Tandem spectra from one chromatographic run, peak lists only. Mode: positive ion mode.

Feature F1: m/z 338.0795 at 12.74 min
136.9371 <12%> 169.0083 <12%> 197.0018 <20%> 212.9972 <11%> 239.0472 <12%> 243.0667 <13%> 271.1040 <12%> 272.9815 <12%>
279.9449 <14%> 297.0535 <14%> 302.1806 <12%> 309.9401 <16%> 313.1241 <17%> 315.0585 <100%> 317.0942 <14%> 330.3716 <12%>
331.1234 <51%> 332.1215 <23%>

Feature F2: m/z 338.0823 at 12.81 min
84.9589 <18%> 86.0616 <11%> 122.9890 <12%> 140.9641 <12%> 187.0170 <15%> 224.0563 <15%> 271.0597 <16%> 271.0763 <17%>
277.0097 <15%> 287.0241 <12%> 287.0645 <12%> 295.0693 <15%> 303.1219 <14%> 313.0516 <13%> 315.0638 <100%> 321.4012 <13%>
331.1182 <19%> 336.0757 <16%>

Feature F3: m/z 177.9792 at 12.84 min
77.0033 <17%> 112.9538 <26%> 122.9734 <27%> 130.0007 <31%> 141.0097 <30%> 145.0558 <34%> 146.9642 <44%> 149.0126 <54%>
150.9571 <37%> 154.0592 <50%> 154.1405 <37%> 154.9468 <24%> 155.9749 <29%> 164.9786 <26%> 166.0680 <100%> 166.9950 <44%>
168.0724 <47%> 175.9908 <37%>

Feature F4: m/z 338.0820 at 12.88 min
84.9641 <20%> 172.0499 <10%> 177.9784 <13%> 190.9631 <17%> 232.9762 <12%> 249.1050 <12%> 263.9179 <12%> 271.0715 <18%>
277.0437 <18%> 297.0808 <12%> 303.1116 <11%> 314.8548 <15%> 315.0619 <100%> 318.8787 <13%> 330.6664 <13%> 331.1094 <33%>
333.0466 <10%> 338.0793 <12%>

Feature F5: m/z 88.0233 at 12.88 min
82.9966 <100%> 84.4977 <85%>

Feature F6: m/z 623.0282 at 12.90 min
164.9579 <19%> 185.9504 <24%> 243.9442 <34%> 245.9369 <68%> 246.9244 <43%> 247.9326 <34%> 267.9422 <18%> 269.9382 <20%>
287.9484 <45%> 289.9401 <55%> 290.9182 <22%> 331.9544 <26%> 351.9612 <36%> 413.9796 <20%> 477.9822 <28%> 540.0093 <33%>
558.0175 <26%> 623.0289 <100%>

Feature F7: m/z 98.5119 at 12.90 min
77.9982 <4%> 86.9061 <6%> 86.9454 <3%> 87.0035 <100%> 96.0097 <71%>

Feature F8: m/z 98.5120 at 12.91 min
80.9709 <7%> 82.9934 <6%> 86.0058 <5%> 87.0044 <100%> 90.9459 <8%> 94.9951 <7%> 96.0095 <100%> 97.0105 <18%>

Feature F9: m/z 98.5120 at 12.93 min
86.0080 <10%> 87.0029 <92%> 88.0025 <10%> 88.9479 <4%> 90.9485 <8%> 95.0094 <8%> 96.0093 <100%>

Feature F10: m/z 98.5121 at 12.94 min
77.9999 <17%> 87.0030 <86%> 88.0062 <7%> 88.0197 <8%> 90.9421 <7%> 95.0109 <7%> 96.0084 <100%>

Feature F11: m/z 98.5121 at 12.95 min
77.9981 <4%> 82.9938 <10%> 87.0050 <100%> 88.0047 <9%> 90.9490 <7%> 92.0150 <8%> 96.0077 <91%>

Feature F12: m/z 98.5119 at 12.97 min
87.0033 <79%> 88.0083 <9%> 90.9462 <10%> 96.0100 <100%>

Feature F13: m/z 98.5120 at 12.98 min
77.9975 <11%> 87.0042 <100%> 90.9454 <10%> 91.9477 <6%> 96.0090 <96%>

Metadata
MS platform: maXis 4G
Study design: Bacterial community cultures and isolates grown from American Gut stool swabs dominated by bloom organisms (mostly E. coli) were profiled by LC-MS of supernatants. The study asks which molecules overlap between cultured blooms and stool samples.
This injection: run type: blank
Title: AMG Bloom Attack
Repository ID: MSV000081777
